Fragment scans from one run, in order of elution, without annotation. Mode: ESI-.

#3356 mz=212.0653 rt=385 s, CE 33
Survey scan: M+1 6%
88.040  100
130.062  47
212.065  9
202.079  8
170.044  4
203.087  3
112.051  3

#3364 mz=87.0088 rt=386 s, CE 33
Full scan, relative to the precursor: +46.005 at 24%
87.009  100

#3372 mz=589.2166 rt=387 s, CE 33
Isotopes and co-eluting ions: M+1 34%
202.079  100
203.086  58
61.989  14
180.784  13
500.576  12
273.970  11
76.885  10
170.167  10

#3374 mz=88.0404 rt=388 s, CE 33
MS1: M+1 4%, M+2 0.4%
88.040  100
88.063  1
88.004  1

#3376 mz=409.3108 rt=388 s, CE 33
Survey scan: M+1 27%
409.310  100
202.079  13
203.086  7
245.043  5
61.988  2
78.959  2
152.996  2
137.954  1
193.820  1

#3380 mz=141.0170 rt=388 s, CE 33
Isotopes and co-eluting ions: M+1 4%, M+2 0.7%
59.014  100
141.017  8

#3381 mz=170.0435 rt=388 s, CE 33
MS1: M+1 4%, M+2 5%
88.040  100
170.044  9
59.014  7
88.004  7

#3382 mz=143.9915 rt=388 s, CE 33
61.988  100
99.926  6
117.021  3

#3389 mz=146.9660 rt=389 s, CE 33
61.988  100
146.966  12

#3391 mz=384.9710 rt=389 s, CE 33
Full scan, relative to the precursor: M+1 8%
202.079  100
203.087  49
168.990  26
201.072  5

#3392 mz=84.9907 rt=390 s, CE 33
84.991  100
57.993  7

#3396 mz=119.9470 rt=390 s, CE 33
93.021  100
61.988  61
66.010  15
119.947  12
65.014  4

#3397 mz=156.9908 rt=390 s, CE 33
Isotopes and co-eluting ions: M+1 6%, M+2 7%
59.014  100
112.922  15
156.991  2

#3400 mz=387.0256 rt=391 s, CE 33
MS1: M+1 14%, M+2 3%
202.079  100
141.017  78
59.014  53
203.087  49
223.020  21
305.023  12
201.071  8
372.312  4
333.895  4
254.086  3

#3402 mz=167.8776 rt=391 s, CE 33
167.878  100
69.014  8
71.065  8
114.089  7

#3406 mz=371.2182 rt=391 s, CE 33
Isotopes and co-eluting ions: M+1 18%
202.079  100
371.218  62
203.087  42
83.050  14
243.172  6
201.072  6
81.035  5
353.207  4

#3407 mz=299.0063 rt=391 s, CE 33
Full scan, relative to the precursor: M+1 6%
202.079  100
217.003  80
203.086  49
59.014  41
174.993  11
201.070  6

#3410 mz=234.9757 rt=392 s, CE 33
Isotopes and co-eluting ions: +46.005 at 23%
202.079  100
59.014  88
203.087  51
234.976  28
201.071  6
190.985  4
53.069  4

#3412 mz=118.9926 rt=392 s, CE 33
76.970  100
94.981  26
66.010  22
118.994  19
92.013  15
60.975  10
101.006  9
61.988  9
93.021  7
117.001  6

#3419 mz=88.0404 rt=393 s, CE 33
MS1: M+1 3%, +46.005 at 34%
88.040  100
67.072  1

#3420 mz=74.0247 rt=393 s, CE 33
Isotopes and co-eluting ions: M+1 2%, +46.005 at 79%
74.025  100
65.482  2

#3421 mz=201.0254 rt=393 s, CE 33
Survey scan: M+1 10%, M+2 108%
59.014  100
201.025  58
61.988  23
157.036  4
74.025  4
119.055  3
129.960  2
87.882  2

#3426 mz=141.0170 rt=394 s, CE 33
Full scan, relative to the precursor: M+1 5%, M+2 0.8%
59.014  100
141.017  9

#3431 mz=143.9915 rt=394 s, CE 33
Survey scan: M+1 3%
61.988  100
102.056  8
99.926  6
90.010  2
117.021  2
143.992  2

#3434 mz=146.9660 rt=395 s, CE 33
61.988  100
146.966  12

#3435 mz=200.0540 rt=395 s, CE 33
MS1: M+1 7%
118.051  100
74.025  40
200.055  14
59.014  4

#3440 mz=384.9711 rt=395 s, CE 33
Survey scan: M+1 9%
202.079  100
203.086  50
168.989  20
201.072  5

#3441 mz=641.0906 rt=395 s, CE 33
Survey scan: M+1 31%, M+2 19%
202.079  100
203.087  49
543.055  45
94.997  20
641.092  10
201.072  8
105.018  7
96.993  7
173.025  4
490.379  4

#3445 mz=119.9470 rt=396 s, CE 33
93.021  100
61.988  55
66.010  15
119.947  12

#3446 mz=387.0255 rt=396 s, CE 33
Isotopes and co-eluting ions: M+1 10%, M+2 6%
202.079  100
203.086  55
141.017  54
59.014  39
305.026  15
223.020  14
201.071  4
202.103  4
73.106  3

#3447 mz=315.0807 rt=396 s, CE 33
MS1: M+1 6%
202.079  100
61.988  53
203.087  50
150.042  13
207.065  7
201.071  6
315.082  4
190.037  4
303.856  3
192.044  3

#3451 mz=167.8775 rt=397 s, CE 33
167.878  100
70.771  7
52.641  7

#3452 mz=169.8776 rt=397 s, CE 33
169.877  100
88.040  13
88.432  8
64.485  7
56.275  6
102.704  6
142.492  6
88.174  6

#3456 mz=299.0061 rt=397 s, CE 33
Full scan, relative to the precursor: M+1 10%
202.079  100
217.003  60
203.086  41
59.014  28
201.072  9
174.992  8
201.025  3
52.053  3
64.071  3
115.008  2

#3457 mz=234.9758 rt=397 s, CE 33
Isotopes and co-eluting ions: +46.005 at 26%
202.079  100
59.014  67
203.086  52
234.976  21
201.071  9
216.911  5
175.963  5
131.973  4
114.935  3
61.888  3

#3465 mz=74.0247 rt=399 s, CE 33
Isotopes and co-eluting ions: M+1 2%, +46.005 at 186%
74.025  100
59.633  8

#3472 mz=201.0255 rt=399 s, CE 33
59.014  100
201.025  64
157.036  5
119.055  4
74.025  2

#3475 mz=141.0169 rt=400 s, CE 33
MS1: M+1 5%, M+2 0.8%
59.014  100
141.017  9

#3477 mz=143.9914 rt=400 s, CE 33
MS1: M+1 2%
61.988  100
99.926  5
117.021  3
143.992  2

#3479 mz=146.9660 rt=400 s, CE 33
61.988  100
146.966  13

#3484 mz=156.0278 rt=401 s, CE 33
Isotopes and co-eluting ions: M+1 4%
74.025  100
156.028  10
59.014  10

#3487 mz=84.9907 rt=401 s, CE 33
84.991  100
57.993  11

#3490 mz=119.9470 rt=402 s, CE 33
93.021  100
61.988  59
66.010  13
119.947  11
79.957  4

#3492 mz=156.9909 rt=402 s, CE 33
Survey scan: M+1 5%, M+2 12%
59.014  100
112.923  22
74.025  4
75.028  2

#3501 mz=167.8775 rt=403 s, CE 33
167.878  100
102.077  9
148.917  8
54.973  8
152.055  8
146.992  8

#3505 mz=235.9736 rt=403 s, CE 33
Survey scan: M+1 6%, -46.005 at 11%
202.079  100
59.014  50
203.087  43
235.974  13
201.071  8
191.984  6
132.971  3

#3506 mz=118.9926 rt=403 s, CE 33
76.970  100
94.981  28
66.010  18
118.994  16
60.975  11
75.028  9
61.988  9
92.013  9
74.025  9
101.006  9

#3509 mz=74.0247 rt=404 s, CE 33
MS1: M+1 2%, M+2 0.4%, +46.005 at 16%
74.025  100

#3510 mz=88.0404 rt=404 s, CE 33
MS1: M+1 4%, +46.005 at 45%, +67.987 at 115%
88.040  100

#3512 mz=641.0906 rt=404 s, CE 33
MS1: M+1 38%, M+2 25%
202.079  100
543.057  99
203.087  55
94.997  52
641.088  21
105.018  10
63.027  9
482.051  9
218.991  9
133.013  8

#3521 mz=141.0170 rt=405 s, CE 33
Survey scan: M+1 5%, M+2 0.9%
59.014  100
141.017  9

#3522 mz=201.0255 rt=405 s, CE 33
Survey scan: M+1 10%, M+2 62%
59.014  100
201.026  56
159.077  4
157.036  4
159.014  3
158.895  2

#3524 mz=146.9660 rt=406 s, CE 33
61.988  100
146.966  12

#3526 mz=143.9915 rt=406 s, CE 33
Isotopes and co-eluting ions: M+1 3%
61.988  100
99.926  4
143.992  4
117.020  3

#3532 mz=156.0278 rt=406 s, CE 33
74.025  100
59.014  10
156.029  8
59.078  3

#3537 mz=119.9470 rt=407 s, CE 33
93.021  100
61.988  53
66.010  13
119.947  12

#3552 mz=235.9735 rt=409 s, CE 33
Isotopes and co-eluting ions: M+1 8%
202.079  100
59.014  55
203.086  44
235.974  21
201.071  6
191.983  4
202.054  4
112.009  3
94.122  3
87.927  3

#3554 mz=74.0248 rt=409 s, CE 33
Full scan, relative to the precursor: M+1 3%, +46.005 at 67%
74.025  100
69.013  1

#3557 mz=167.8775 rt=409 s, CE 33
167.878  100
78.959  78
96.572  9
57.482  8

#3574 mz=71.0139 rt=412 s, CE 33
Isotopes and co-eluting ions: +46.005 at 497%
71.014  100
64.684  12

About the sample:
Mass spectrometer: Thermo Orbitrap Exploris 120
Study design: Tests whether loss of TIGAR in intestinal epithelium changes glycolysis and pentose phosphate pathway metabolites in mouse colon. Colon tissue from floxed control and epithelium-specific TIGAR knockout mice was compared with and without DSS-induced colitis, 3 mice per group.
Run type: pooled QC
Sample: material: Colon; chromatography: HILIC; ACQUITY UPLC BEH Amide (150 x 2.1 mm, 1.7 μm)
Project: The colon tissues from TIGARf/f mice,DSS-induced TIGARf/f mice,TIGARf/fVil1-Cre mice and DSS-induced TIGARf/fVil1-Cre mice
